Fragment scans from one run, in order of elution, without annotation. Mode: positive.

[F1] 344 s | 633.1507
strong (>30%): 633.1521
medium (5-30%): 225.0616 356.0642 357.0667 373.0952 447.1130 631.4460
weak (<5%): 109.1010 117.9612 125.0943 223.0668 227.0447 285.0536 286.0163 299.0134 308.7250 318.2690 329.1234 355.0693 359.0345 360.1257 371.0865 372.0594 393.1943 459.3032 459.3495 528.3136 615.4747

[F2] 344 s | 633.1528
strong (>30%): 633.1492
weak (<5%): 119.0803 131.0830 132.0880 167.0208 183.0632 258.1286 275.2624 285.1010 317.2595 321.2169 332.1026 335.1456 337.1651 349.1597 357.1973 358.0922 371.0995 373.1017 374.1064 377.0817 399.3280 447.1217 519.3282 574.4533 615.7412 631.4073 631.4534

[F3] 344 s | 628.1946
strong (>30%): 223.0624 266.9944 331.0968 343.1064 355.0719 356.0731 371.1042 372.0998 445.1163
medium (5-30%): 142.9822 225.0480 249.9880 281.0538 281.2436 285.0139 299.0620 341.0201 357.0748 358.0634 363.1443 373.1822 391.3062 401.3572 446.1075 624.4693 625.0415 625.4590 626.4346

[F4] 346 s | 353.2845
strong (>30%): 353.2793
medium (5-30%): 76.0107 95.0834 137.0566 141.0402 169.0450 185.1791 223.1768 228.1884 244.0588 265.1219 332.3137 338.2518 351.2036
weak (<5%): 147.0796 257.1941 331.1483 331.2809

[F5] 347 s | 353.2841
strong (>30%): 353.2843
medium (5-30%): 75.0269 77.0038 85.0447 95.0157 100.0822 115.9668 125.1374 129.0690 131.0890 137.0459 171.1451 235.0914 249.2580 258.8638 261.7273 278.1841 293.1436 295.2884 312.2697 313.2946 331.3020 332.3084 342.1134 349.3143 350.3126 351.2660
weak (<5%): 149.0985

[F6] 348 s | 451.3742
strong (>30%): 451.3774
medium (5-30%): 81.0725 449.3636
weak (<5%): 134.9225 147.1508 166.1190 216.0714 247.9861 248.0903 304.2015 324.2287 339.2850 341.2416 359.2473 380.1897 389.2560 400.7946 405.3671 407.2456

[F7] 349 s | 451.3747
strong (>30%): 451.3748
medium (5-30%): 245.2275 449.3628
weak (<5%): 81.0698 87.0813 211.1645 221.1935 271.0956 304.9162 341.2359 362.3036 365.2322 367.2935 371.1596 391.2805 403.2377 403.2964 409.7708 413.3103 415.3208 417.3629 418.3857 431.3967 433.3189 436.3966 442.3075 449.2955 449.4086

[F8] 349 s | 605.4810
strong (>30%): 605.4779
medium (5-30%): 309.1125 325.2342 326.2544 327.2082 339.2531 567.3918 571.4690 603.3643 603.4528
weak (<5%): 227.1241 233.1865 235.0934 264.0771 275.0993 319.2909 321.2233 359.1666 360.3211 403.3210 461.3552 463.3745 481.3674 494.2951 534.9917 536.2190 564.3506 569.4412

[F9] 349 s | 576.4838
strong (>30%): 279.2303 403.3597 557.4570 558.4527 559.4692 560.4665 561.4843 573.4504
medium (5-30%): 125.0948 129.0876 149.1348 161.1316 189.1086 199.1468 207.1248 261.1453 277.2065 291.2482 293.2505 321.2720 404.3635 405.3706 433.3647 435.3566 459.3646 475.3796 539.4446 574.4603

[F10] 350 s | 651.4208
strong (>30%): 373.1690 391.1971 619.4349 651.4156
medium (5-30%): 142.9980 199.0056 210.1079 279.2372 305.0967 311.0896 323.1269 335.2303 351.1555 355.1838 361.2335 371.1748 372.1695 378.2742 393.1959 424.3232 495.2018 524.2988 538.2720 608.4516 613.4489 614.4511 619.4823 649.4532

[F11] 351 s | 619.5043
strong (>30%): 617.4771
medium (5-30%): 337.2360 339.2510 475.9977 540.0075
weak (<5%): 247.9340 338.2422 340.2516 393.9655 455.9818 477.9890 541.0071 558.0014 616.4672

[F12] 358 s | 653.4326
strong (>30%): 373.1844 391.1986 393.1960 653.4328
medium (5-30%): 167.0350 199.0229 225.8794 229.0317 253.0800 279.2308 317.2112 317.2524 338.3522 343.2182 359.3314 371.1746 373.1448 373.3528 375.1940 389.1809 392.2002 395.1918 427.3169 559.4695 615.4588 619.4422 621.4435 651.4088

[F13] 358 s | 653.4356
strong (>30%): 391.1991 392.2048 393.1943
medium (5-30%): 81.0704 186.0162 187.0080 199.0281 218.0423 223.1099 230.0434 265.0649 281.2484 299.2632 371.1706 372.1750 373.1933 374.1651 375.1795 377.1765 389.1840 394.1913 406.3360 407.1902 559.4667 608.2656 615.0025 619.4248 651.4954

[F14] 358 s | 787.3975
strong (>30%): 619.4929 620.4857
medium (5-30%): 190.9008 288.1579 339.2463 340.2578 364.8593 449.4246 524.8297 600.4744 617.4748 618.4653 619.4030 621.4960
weak (<5%): 284.9024 349.0169 366.1350 391.1984 476.3978 509.4106 583.4248 600.3794 619.1737 620.3040 635.4565 652.3210 707.2985 728.3965

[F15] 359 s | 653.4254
strong (>30%): 373.1825 391.1945 393.1945 653.4314
medium (5-30%): 143.0053 157.9941 175.9957 190.9948 213.0440 257.0677 285.2379 287.0912 293.1557 341.2704 351.1973 353.1676 371.1696 389.1868 391.0205 392.2014 457.3605 464.2156 560.3337 571.9890 617.4164 617.5173 651.4244 651.4844

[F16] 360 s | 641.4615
strong (>30%): 361.2348 362.2346 639.4599
medium (5-30%): 179.0302 179.1022 221.9812 238.1487 284.8153 310.2903 325.2035 326.0747 339.2524 342.7779 348.2037 353.2658 359.2330 360.2139 401.1462 409.3350 436.9419 463.3714 483.2352 513.4603 540.3969 544.2595 554.4363 623.4769 639.3801

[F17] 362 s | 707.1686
strong (>30%): 707.1702
medium (5-30%): 355.0705
weak (<5%): 149.0434 173.0251 175.1492 288.0375 319.8812 345.2900 357.0610 360.0211 372.1187 374.1139 376.0506 384.2039 431.0864 445.1259 458.6800 496.9789 541.0996 592.9886 613.3903 641.4752 644.0114 646.4427 647.7982 692.7269 705.4087 705.4816

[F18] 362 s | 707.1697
strong (>30%): 707.1686
medium (5-30%): 371.1083
weak (<5%): 75.0432 225.0474 248.9966 299.0819 326.1084 326.8348 342.7751 355.0699 356.0757 357.0642 361.2360 372.1132 373.1088 374.0981 430.0883 431.0863 433.0950 446.1276 487.7165 609.4008 641.4764 642.4771 661.4576 667.5022 704.1910 705.3945

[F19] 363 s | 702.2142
strong (>30%): 297.0816 299.0617 355.0724 371.0984 372.1021 429.0898
medium (5-30%): 167.0562 223.0616 224.0660 281.0479 285.0039 301.0610 342.0092 356.0694 357.0700 359.0240 359.0541 360.0240 373.1032 430.0860 431.0993 445.1154 446.1169 447.1234 521.1293 559.5113 663.4574 664.4561

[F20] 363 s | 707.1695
strong (>30%): 707.1700
medium (5-30%): 299.0775 373.1025 374.1042
weak (<5%): 205.0465 223.0628 224.0827 225.0573 265.0328 273.9965 282.0544 298.0791 316.9796 333.9681 339.9474 343.0460 344.0094 355.0685 356.0710 357.0648 358.0597 430.0958 432.0892 445.1212 447.1152 541.3569 570.7225 705.4936

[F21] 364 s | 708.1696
strong (>30%): 708.1699
medium (5-30%): 240.0898 299.0948 342.9824 356.0669 447.2729 559.5312 610.3021 621.4357 639.3411 643.4241 647.4284 692.2379 705.5324 706.4366
weak (<5%): 284.9996 292.9905 295.1075 322.8786 335.1531 344.0150 369.9262 371.2221 373.0876 431.0835 520.6524 537.5476 675.4210

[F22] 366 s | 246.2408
strong (>30%): 124.0870 148.0842
medium (5-30%): 93.0696 125.0882 178.0172 180.9772 181.9719 189.1090 206.1382 230.1572
weak (<5%): 165.1128

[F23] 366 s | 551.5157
strong (>30%): 107.9636 155.1054 190.9204 192.9523 193.1601 226.9359 267.1850 270.8975 281.3015 295.2820 297.0007 354.2612 438.7950 491.4017 501.4696 505.9907 506.1765 517.4826 533.4555 534.4507 535.5316 549.2926 549.4498 551.5165
medium (5-30%): 159.9673 337.2846 487.4363 518.6664

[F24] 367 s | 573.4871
strong (>30%): 573.4903
medium (5-30%): 83.0864 119.0814 137.1325 139.0998 139.1520 153.0896 163.1532 173.1196 193.1614 205.1588 214.0006 273.9031 280.1584 281.2442 289.2212 299.2531 319.2661 320.9583 414.8712 421.3344 432.3056 447.3972 449.3675 535.3246 541.4683 567.2242 571.3672

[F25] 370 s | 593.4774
strong (>30%): 310.3056 591.4666 593.4785
medium (5-30%): 80.9470 109.1033 121.0964 160.9457 167.0333 177.1659 217.0067 235.2072 253.0714 263.2537 275.0050 309.3259 321.2415 327.3367 329.1770 337.2367 339.2523 355.3751 398.9792 500.3835 533.3793 536.9649 547.3657 548.3548 549.7375

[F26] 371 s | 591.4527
strong (>30%): 310.3115 327.3366 339.2503 343.2260 588.5626 589.5429
medium (5-30%): 137.0315 184.8894 210.1895 245.2305 249.1190 265.2082 281.2463 282.1823 309.3284 335.1624 353.2645 398.9313 449.3407 513.3322 524.7679 529.2088 545.1466 552.4142 575.4718 587.4792 588.4411 589.4150

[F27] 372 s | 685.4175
strong (>30%): 179.1073 181.0979 182.8724 184.9827 190.8941 244.8503 284.8045 289.1075 314.8007 340.1529 343.8641 363.0978 386.2057 389.1836 391.2331 424.1292 425.6850 479.3593 516.7927 545.1298 559.3103 576.3345 594.7728 600.4042 639.4321 668.4999 683.2885 683.4565

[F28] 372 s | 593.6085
strong (>30%): 310.3135 327.3317 591.4613 593.6071
medium (5-30%): 189.1133 198.8481 206.8669 256.8186 263.2339 282.9798 300.8047 311.3105 312.3237 317.2062 328.3314 341.7770 344.2110 367.1825 426.5160 430.3325 440.2341 446.9846 503.7898 547.3548 557.4290 560.4738 577.4991 590.3303

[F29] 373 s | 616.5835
strong (>30%): 82.0699 288.9277 304.1288 331.9332 331.9602 333.1661 333.9540 336.9453 337.2326 338.2363 339.2542 381.1267 391.9871 393.9786 413.9585 477.9999 539.9978 559.4957 613.5113 616.5880
medium (5-30%): 208.8967 244.9394 250.9371 312.9905 352.9350 455.9912 505.3600 577.9887

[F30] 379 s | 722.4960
strong (>30%): 685.4355
medium (5-30%): 495.2658 551.3340 607.3946 663.4538 686.4407
weak (<5%): 277.1379 395.8514 608.3879 608.4232 609.4131 664.2379 664.4566 678.9770 685.2106 687.4335 703.4346

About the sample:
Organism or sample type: Homo sapiens
Acquired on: maXis
Study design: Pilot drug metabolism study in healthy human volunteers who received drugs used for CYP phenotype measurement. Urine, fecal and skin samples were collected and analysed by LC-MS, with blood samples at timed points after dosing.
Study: DrugMetabolism
